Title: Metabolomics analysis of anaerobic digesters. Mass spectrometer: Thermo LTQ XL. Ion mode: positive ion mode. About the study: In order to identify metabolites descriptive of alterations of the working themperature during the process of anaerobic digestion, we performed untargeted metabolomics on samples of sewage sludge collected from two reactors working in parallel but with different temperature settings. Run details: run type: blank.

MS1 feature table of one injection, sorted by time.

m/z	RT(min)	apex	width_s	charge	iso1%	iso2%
182.031	10.19	1.6e4	6	-	-	-
354.941	10.19	1.2e4	21	-	-	-
362.025	10.19	9.1e3	9	-	-	-
611.171	10.19	8.9e3	6	-	-	-
114.892	10.19	6.9e3	14	-	-	-
60.044	10.20	3.3e5	4	-	-	-
165.109	10.20	2.2e5	12	1	6	-
81.044	10.20	9.0e3	8	-	-	-
193.145	10.20	5.2e3	6	-	-	-
164.113	10.23	7.8e4	19	-	-	-
286.120	10.23	6.7e4	59	-	-	-
286.107	10.23	5.4e4	39	-	-	-
326.067	10.25	5.8e4	25	-	-	-
146.094	10.25	2.3e4	10	-	-	-
324.060	10.25	1.5e4	10	-	-	-
77.003	10.25	8.6e3	13	-	-	-
167.110	10.25	7.8e3	29	-	-	-
158.986	10.25	7.7e3	10	-	-	-
268.098	10.26	2.1e4	14	-	-	-
286.097	10.26	1.7e4	21	-	-	-
124.086	10.26	1.1e4	17	-	-	-
164.116	10.28	2.9e4	7	-	-	-
324.079	10.28	1.0e4	7	-	-	-
502.373	10.28	7.1e3	12	-	-	-
124.094	10.29	1.4e4	35	-	-	-
466.622	10.29	1.4e4	21	-	-	-
218.943	10.29	1.3e4	14	-	-	-
370.295	10.29	1.2e4	23	-	-	-
414.321	10.29	1.1e4	12	-	-	-
243.287	10.29	1.0e4	13	-	-	-
459.137	10.29	6.9e3	10	-	-	-
164.106	10.31	5.8e4	7	-	-	-
59.061	10.32	1.2e4	6	-	-	-
450.650	10.32	1.1e4	8	-	-	-
306.263	10.32	8.1e3	12	-	-	-
268.097	10.34	5.4e4	13	-	-	-
286.099	10.34	2.8e4	11	-	-	-
183.047	10.34	2.1e4	7	-	-	-
98.975	10.34	1.3e4	15	-	-	-
286.044	10.34	1.1e4	20	-	-	-
217.104	10.34	7.4e3	18	-	-	-
168.122	10.34	6.1e3	8	-	-	-
325.072	10.35	8.6e4	21	-	-	-
308.090	10.35	1.1e4	9	-	-	-
164.140	10.37	1.5e4	27	-	-	-
164.080	10.37	1.4e4	41	-	-	-
286.183	10.37	1.3e4	30	-	-	-
311.095	10.37	1.0e4	8	-	-	-
164.122	10.38	1.0e4	13	-	-	-
330.077	10.38	1.0e4	12	-	-	-
294.929	10.38	9.4e3	15	-	-	-
286.136	10.40	1.0e4	14	-	-	-
458.347	10.40	1.0e4	9	-	-	-
112.896	10.40	9.8e3	9	-	-	-
184.045	10.41	5.9e3	8	-	-	-
289.113	10.43	2.2e4	38	-	-	-
254.156	10.43	1.0e4	16	-	-	-
164.126	10.43	9.2e3	7	-	-	-
458.638	10.44	1.3e4	6	-	-	-
594.202	10.44	1.2e4	12	-	-	-
400.000	10.44	1.1e4	6	-	-	-
362.025	10.44	7.6e3	7	-	-	-
326.068	10.46	5.4e4	13	1	21	-
81.987	10.46	3.5e4	24	-	-	-
305.087	10.46	1.6e4	9	-	-	-
151.096	10.46	1.1e4	67	-	-	-
122.964	10.46	1.0e4	28	-	-	-
384.025	10.46	7.6e3	8	-	-	-
268.082	10.46	6.9e3	10	-	-	-
286.098	10.47	2.5e4	18	-	-	-
269.105	10.47	9.8e3	6	-	-	-
525.867	10.47	6.5e3	6	-	-	-
164.106	10.49	5.7e4	4	-	-	-
241.049	10.50	1.1e4	13	-	-	-
79.990	10.50	9.9e3	16	-	-	-
270.093	10.50	8.4e3	22	-	-	-
59.073	10.50	6.1e3	10	-	-	-
325.072	10.52	8.5e4	10	-	-	-
105.042	10.52	1.8e4	15	-	-	-
158.985	10.52	8.0e3	15	-	-	-
130.159	10.53	1.9e5	45	-	-	-
140.001	10.53	1.4e5	8	-	-	-
165.109	10.56	2.3e5	8	-	-	-
286.124	10.56	3.0e4	24	-	-	-
100.112	10.56	6.7e3	6	-	-	-
268.093	10.58	1.2e4	11	-	-	-
217.104	10.58	9.6e3	11	-	-	-
81.044	10.58	9.5e3	13	-	-	-
269.097	10.58	8.6e3	7	-	-	-
406.072	10.59	1.0e4	14	-	-	-
458.346	10.59	7.9e3	7	-	-	-
117.113	10.59	7.8e3	12	-	-	-
239.106	10.61	2.7e4	21	-	-	-
199.180	10.61	1.0e4	58	-	-	-
241.528	10.61	5.4e3	7	-	-	-
222.005	10.62	2.3e4	34	-	-	-
286.083	10.62	1.0e4	12	-	-	-
306.263	10.62	7.8e3	4	-	-	-
95.060	10.62	4.9e3	9	-	-	-
366.054	10.64	1.0e4	21	-	-	-
77.004	10.64	7.2e3	7	-	-	-
406.063	10.64	5.1e3	5	-	-	-
286.130	10.65	1.6e4	27	-	-	-
382.028	10.65	1.5e4	42	-	-	-
459.137	10.65	1.4e4	21	2	72	-
164.118	10.65	1.4e4	13	-	-	-
77.071	10.65	1.0e4	69	-	-	-
610.177	10.65	9.9e3	5	-	-	-
204.015	10.65	9.4e3	37	-	-	-
450.648	10.67	2.6e4	21	-	-	-
104.992	10.68	2.5e5	10	-	-	-
120.966	10.68	2.0e5	21	-	-	-
310.092	10.68	4.9e4	42	-	-	-
186.995	10.68	1.4e4	17	-	-	-
146.099	10.68	1.1e4	4	-	-	-
384.025	10.68	1.1e4	7	-	-	-
294.929	10.68	1.0e4	8	-	-	-
286.106	10.70	5.0e4	23	-	-	-
262.981	10.70	2.5e4	16	-	-	-
218.943	10.70	1.1e4	23	-	-	-
386.073	10.70	9.9e3	40	-	-	-
59.061	10.71	1.7e4	5	-	-	-
202.969	10.71	1.3e4	21	-	-	-
290.106	10.71	8.5e3	7	-	-	-
406.202	10.71	7.5e3	13	-	-	-
287.121	10.73	1.7e4	34	-	-	-
180.978	10.74	6.9e4	31	-	-	-
466.623	10.74	8.8e3	11	-	-	-
59.073	10.74	7.5e3	18	-	-	-
59.047	10.74	7.4e3	29	-	-	-
120.966	10.76	2.0e5	13	-	-	-
240.999	10.76	3.2e4	33	-	-	-
105.042	10.76	2.8e4	12	-	-	-
419.276	10.76	2.1e4	25	-	-	-
98.918	10.76	5.7e3	10	-	-	-
326.067	10.77	6.1e4	22	-	-	-
507.328	10.77	1.1e4	28	-	-	-
158.985	10.77	8.4e3	11	-	-	-
309.098	10.79	8.0e4	28	1	12	-
165.013	10.79	2.0e4	19	-	-	-
330.077	10.79	1.8e4	20	-	-	-
523.303	10.79	1.1e4	11	-	-	-
83.060	10.79	8.7e3	21	-	-	-
346.051	10.80	1.6e4	37	-	-	-
595.197	10.80	1.3e4	34	-	-	-
451.150	10.80	1.3e4	28	-	-	-
146.093	10.82	1.9e4	35	-	-	-
463.302	10.82	1.6e4	45	-	-	-
167.110	10.82	1.2e4	7	-	-	-
324.060	10.82	1.2e4	15	-	-	-
193.145	10.82	8.2e3	6	-	-	-
458.638	10.83	1.8e4	7	-	-	-
601.189	10.83	1.5e4	11	-	-	-
384.026	10.83	7.4e3	7	-	-	-
286.091	10.85	1.4e4	43	-	-	-
131.162	10.85	1.3e4	13	-	-	-
64.016	10.85	1.2e4	9	-	-	-
311.095	10.86	1.1e4	15	-	-	-
268.103	10.88	4.7e4	62	-	-	-
286.099	10.89	3.2e4	13	-	-	-
286.107	10.91	6.3e4	8	-	-	-
309.098	10.91	6.0e4	24	-	-	-
288.120	10.91	2.2e4	16	-	-	-
406.201	10.91	7.7e3	7	-	-	-
165.109	10.92	2.5e5	21	-	-	-
593.201	10.92	6.6e4	38	1	35	-
158.912	10.92	2.4e4	13	-	-	-
218.974	10.92	1.7e4	9	-	-	-
117.113	10.92	1.1e4	28	-	-	-
118.086	10.94	1.1e5	9	-	-	-
101.071	10.94	6.1e4	54	-	-	-
286.123	10.94	5.4e4	4	-	-	-
242.087	10.94	3.9e4	42	-	-	-
444.019	10.94	1.3e4	10	-	-	-
308.088	10.94	1.1e4	19	-	-	-
100.112	10.94	8.7e3	13	-	-	-
237.969	10.94	8.1e3	7	-	-	-
168.122	10.94	8.1e3	7	-	-	-
449.216	10.95	5.4e4	38	-	-	-
222.152	10.95	1.5e4	13	-	-	-
281.189	10.95	1.3e4	17	-	-	-
455.346	10.95	8.7e3	4	-	-	-
130.058	10.95	5.8e3	8	-	-	-
142.938	10.97	1.6e4	11	-	-	-
124.086	10.97	1.3e4	38	-	-	-
207.159	10.97	1.1e4	52	-	-	-
194.490	10.97	8.6e3	25	-	-	-
166.116	10.97	8.4e3	13	-	-	-
81.987	10.98	2.5e4	4	-	-	-
98.975	10.98	8.9e3	9	-	-	-
164.140	10.99	1.7e4	21	-	-	-
270.093	10.99	1.2e4	15	-	-	-
164.106	11.01	9.0e4	7	-	-	-
326.067	11.01	6.2e4	12	1	20	-
269.099	11.01	1.3e4	10	-	-	-
254.157	11.01	1.2e4	12	-	-	-
288.117	11.02	4.5e4	12	-	-	-
105.042	11.02	2.2e4	32	-	-	-
166.114	11.02	1.2e4	23	-	-	-
202.969	11.02	1.2e4	8	-	-	-
325.073	11.04	9.0e4	36	1	15	-
164.105	11.04	3.0e4	6	-	-	-
164.119	11.04	1.1e4	4	-	-	-
458.348	11.04	7.1e3	12	-	-	-
525.867	11.04	6.6e3	21	-	-	-
286.044	11.07	1.5e4	27	-	-	-
77.071	11.07	1.0e4	10	-	-	-
66.148	11.07	1.0e4	56	-	-	-
268.096	11.08	6.1e4	10	-	-	-
268.103	11.08	5.7e4	58	-	-	-
164.120	11.08	1.6e4	33	-	-	-
164.099	11.10	1.5e4	8	-	-	-
286.183	11.10	1.4e4	28	-	-	-
286.121	11.11	7.6e4	30	-	-	-
98.975	11.11	1.4e4	4	-	-	-
523.302	11.13	1.3e4	4	-	-	-
194.489	11.13	6.8e3	24	-	-	-
164.122	11.14	1.3e4	10	-	-	-
167.110	11.14	1.2e4	16	-	-	-
151.096	11.14	9.9e3	40	-	-	-
193.142	11.14	8.0e3	13	-	-	-
268.098	11.16	5.1e4	8	-	-	-
458.635	11.16	3.1e4	26	-	-	-
571.219	11.16	2.1e4	16	-	-	-
269.097	11.16	1.1e4	10	-	-	-
310.099	11.16	7.9e3	13	-	-	-
183.047	11.17	2.1e4	9	-	-	-
286.134	11.17	1.6e4	21	-	-	-
204.015	11.17	1.2e4	48	-	-	-
199.180	11.17	8.3e3	16	-	-	-
287.108	11.17	7.3e3	5	-	-	-
123.091	11.19	2.5e5	74	-	-	-
286.136	11.19	1.0e4	11	-	-	-
155.154	11.19	6.5e3	12	-	-	-
77.071	11.20	1.4e4	9	-	-	-
158.996	11.22	6.2e4	16	-	-	-
146.093	11.22	2.4e4	21	-	-	-
414.321	11.22	1.1e4	49	-	-	-
256.964	11.22	1.0e4	29	-	-	-
455.347	11.22	7.2e3	12	-	-	-
256.939	11.22	5.6e3	4	-	-	-
289.113	11.23	3.8e4	27	-	-	-
286.128	11.25	3.3e4	12	-	-	-
326.067	11.26	8.0e4	19	-	-	-
158.985	11.26	7.2e3	19	-	-	-
324.075	11.28	2.1e4	16	-	-	-
243.287	11.28	1.0e4	4	-	-	-
311.095	11.28	9.1e3	26	-	-	-
255.600	11.28	8.3e3	80	-	-	-
165.109	11.29	2.3e5	9	-	-	-
286.106	11.29	6.7e4	21	-	-	-
286.102	11.29	2.8e4	12	-	-	-
59.059	11.29	2.1e4	8	-	-	-
286.121	11.31	7.2e4	22	-	-	-
269.100	11.32	1.6e4	12	-	-	-
286.106	11.34	7.4e4	24	-	-	-
124.086	11.34	9.4e3	11	-	-	-
553.208	11.35	2.0e4	11	-	-	-
268.091	11.35	8.5e3	5	-	-	-
123.091	11.37	2.3e5	21	-	-	-
120.966	11.37	8.6e4	43	-	-	-
286.254	11.37	2.0e4	157	-	-	-
114.091	11.37	1.9e4	8	-	-	-
610.174	11.37	1.3e4	11	-	-	-
459.635	11.37	1.3e4	18	-	-	-
98.975	11.37	1.2e4	18	-	-	-
100.112	11.37	8.1e3	16	-	-	-
370.295	11.38	1.1e4	33	-	-	-
168.122	11.38	6.6e3	5	-	-	-
281.188	11.38	5.7e3	11	-	-	-
309.098	11.40	3.8e4	20	-	-	-
450.219	11.40	9.7e3	14	-	-	-
267.171	11.40	6.0e3	14	-	-	-
286.120	11.41	6.6e4	84	-	-	-
305.087	11.41	2.0e4	30	-	-	-
324.061	11.41	1.9e4	17	-	-	-
553.210	11.41	1.2e4	5	-	-	-
414.321	11.41	1.0e4	10	-	-	-
286.099	11.43	3.9e4	30	-	-	-
104.107	11.43	2.1e4	44	-	-	-
458.638	11.43	1.1e4	8	-	-	-
595.198	11.43	1.0e4	8	-	-	-
467.621	11.43	9.0e3	9	-	-	-
199.180	11.43	9.0e3	8	-	-	-
77.070	11.43	8.8e3	6	-	-	-
174.886	11.43	5.5e3	8	-	-	-
609.677	11.49	1.1e4	16	-	-	-
158.985	11.49	1.0e4	17	-	-	-
268.082	11.49	9.3e3	18	-	-	-
338.967	11.49	8.4e3	7	-	-	-
193.142	11.49	5.9e3	5	-	-	-
309.098	11.50	2.8e4	33	-	-	-
81.987	11.52	4.6e4	33	-	-	-
194.117	11.52	2.5e4	5	-	-	-
240.999	11.53	1.3e4	18	-	-	-
451.212	11.53	8.1e3	17	-	-	-
288.118	11.55	2.6e4	9	-	-	-
325.072	11.56	1.4e5	27	-	-	-
104.992	11.56	1.7e4	27	-	-	-
463.302	11.56	1.1e4	25	-	-	-
256.964	11.56	9.2e3	16	-	-	-
243.287	11.56	8.6e3	16	-	-	-
288.117	11.58	4.6e4	56	-	-	-
146.093	11.58	2.0e4	5	-	-	-
467.624	11.58	1.0e4	8	-	-	-
222.005	11.58	8.3e3	5	-	-	-
101.071	11.59	3.6e4	13	-	-	-
166.113	11.59	1.3e4	30	-	-	-
270.094	11.59	1.2e4	28	-	-	-
328.063	11.59	1.1e4	55	-	-	-
601.188	11.59	1.0e4	20	-	-	-
324.049	11.59	7.3e3	7	-	-	-
207.159	11.60	8.5e3	15	-	-	-
136.940	11.62	2.4e5	18	-	-	-
164.113	11.62	5.0e4	8	-	-	-
286.130	11.62	2.2e4	24	-	-	-
324.061	11.62	2.1e4	17	-	-	-
269.097	11.62	1.5e4	4	-	-	-
459.136	11.62	1.2e4	19	-	-	-
326.068	11.63	1.1e5	12	-	-	-
324.075	11.63	3.2e4	50	-	-	-
611.172	11.63	2.4e4	13	-	-	-
114.892	11.63	8.6e3	8	-	-	-
450.649	11.63	6.3e3	5	-	-	-
123.091	11.65	2.3e5	23	-	-	-
270.099	11.65	6.8e3	9	-	-	-
64.015	11.66	3.2e5	26	-	-	-
289.113	11.66	3.2e4	20	-	-	-
164.103	11.66	2.5e4	17	-	-	-
324.079	11.66	2.3e4	15	-	-	-
59.061	11.66	2.1e4	12	-	-	-
79.991	11.66	1.6e4	4	-	-	-
286.044	11.66	1.4e4	29	-	-	-
346.051	11.66	1.1e4	13	-	-	-
594.205	11.66	9.4e3	5	-	-	-
286.122	11.68	7.8e4	19	-	-	-
286.107	11.68	7.6e4	20	1	14	-
112.895	11.68	3.0e4	11	-	-	-
327.070	11.68	1.4e4	21	-	-	-
83.060	11.69	9.5e3	5	-	-	-
609.677	11.71	1.3e4	28	-	-	-
263.178	11.71	1.2e4	14	-	-	-
281.189	11.71	9.8e3	9	-	-	-
451.213	11.71	6.8e3	6	-	-	-
391.284	11.72	1.2e4	61	-	-	-
77.071	11.72	1.2e4	32	-	-	-
222.005	11.72	9.0e3	8	-	-	-
199.180	11.72	7.5e3	13	-	-	-
214.083	11.74	8.6e3	8	-	-	-
402.047	11.75	1.8e4	11	-	-	-
164.140	11.75	1.3e4	22	-	-	-
286.137	11.75	1.0e4	22	-	-	-
165.109	11.77	1.8e5	5	-	-	-
278.955	11.77	1.3e4	9	-	-	-
269.100	11.77	1.3e4	17	-	-	-
171.148	11.78	4.4e4	44	-	-	-
164.116	11.78	2.8e4	8	-	-	-
287.121	11.78	1.6e4	7	-	-	-
164.079	11.78	1.3e4	28	-	-	-
286.183	11.78	1.3e4	34	-	-	-
306.263	11.78	9.6e3	21	-	-	-
354.941	11.78	8.3e3	22	-	-	-
255.600	11.78	8.0e3	8	-	-	-
365.156	11.78	7.8e3	10	-	-	-
370.331	11.78	7.5e3	15	-	-	-
286.128	11.81	2.7e4	18	-	-	-
81.044	11.81	9.4e3	4	-	-	-
286.085	11.81	9.1e3	6	-	-	-
601.188	11.81	8.8e3	10	-	-	-
268.082	11.81	8.5e3	13	-	-	-
365.092	11.81	7.2e3	5	-	-	-
455.347	11.81	6.4e3	10	-	-	-
346.169	11.81	5.9e3	8	-	-	-
98.975	11.83	7.8e3	7	-	-	-
326.067	11.84	1.2e5	42	-	-	-
553.211	11.84	8.1e3	6	-	-	-
194.489	11.84	7.4e3	4	-	-	-
234.917	11.84	7.1e3	13	-	-	-
254.156	11.84	5.1e3	9	-	-	-
104.107	11.86	1.7e4	9	-	-	-
610.180	11.86	1.2e4	8	-	-	-
458.638	11.86	9.9e3	10	-	-	-
325.072	11.87	1.8e5	84	-	-	-
124.095	11.87	1.4e4	29	-	-	-
419.276	11.90	8.7e3	15	-	-	-
286.090	11.92	1.3e4	5	-	-	-
164.122	11.92	7.9e3	7	-	-	-
268.097	11.93	5.2e4	4	-	-	-
138.938	11.93	2.8e4	60	-	-	-
467.621	11.93	1.5e4	41	-	-	-
241.528	11.93	1.1e4	8	-	-	-
459.634	11.93	8.2e3	9	-	-	-
346.051	11.93	7.8e3	24	-	-	-
255.600	11.93	5.8e3	8	-	-	-
286.125	11.95	3.3e4	12	-	-	-
327.071	11.95	1.2e4	11	-	-	-
324.082	11.95	1.1e4	9	-	-	-
218.943	11.95	8.3e3	14	-	-	-
166.116	11.95	5.9e3	4	-	-	-
467.124	11.96	1.5e4	62	-	-	-
